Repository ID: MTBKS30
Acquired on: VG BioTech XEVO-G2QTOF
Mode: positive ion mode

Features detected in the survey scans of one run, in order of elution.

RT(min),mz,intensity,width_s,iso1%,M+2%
10.29,149.020,2.5e2,2,-,-
10.29,91.501,2.1e2,1,-,-
10.29,99.512,1.6e2,1,-,-
10.30,223.987,4.1e2,3,-,-
10.30,221.974,2.4e2,2,-,-
10.30,284.910,2.3e2,2,-,-
10.30,143.957,1.7e2,2,-,-
10.30,256.911,1.3e2,5,-,-
10.31,147.930,2.2e2,2,-,-
10.31,106.087,1.8e2,2,-,-
10.31,188.956,1.9e2,5,-,-
10.32,91.504,2.5e2,5,-,-
10.32,110.020,2.0e2,6,-,-
10.32,149.930,1.9e2,2,-,-
10.33,190.958,2.4e2,4,-,-
10.33,268.081,2.4e2,1,-,-
10.33,149.021,2.0e2,1,-,-
10.33,255.230,1.9e2,2,-,-
10.33,267.268,1.6e2,2,-,-
10.33,449.107,1.5e2,6,-,-
10.33,171.153,1.4e2,2,-,-
10.33,132.530,1.3e2,8,-,-
10.34,243.882,1.6e2,2,-,-
10.34,114.014,1.4e2,2,-,-
10.34,131.534,3.2e2,7,-,-
10.34,284.914,3.0e2,3,-,-
10.34,160.982,1.4e2,6,-,-
10.35,182.961,2.9e2,7,-,-
10.35,253.218,1.4e2,2,-,-
10.38,130.050,1.5e2,3,-,-
10.38,171.148,1.3e2,4,-,-
10.38,131.530,1.2e2,2,-,-
10.38,256.918,1.4e2,3,-,-
10.39,101.071,2.6e2,3,-,-
10.39,148.062,2.0e2,2,-,-
10.40,185.987,1.3e2,2,-,-
10.40,140.995,3.2e2,9,-,-
10.40,149.930,2.4e2,6,-,-
10.40,178.988,1.6e2,3,-,-
10.40,148.057,1.3e2,2,-,-
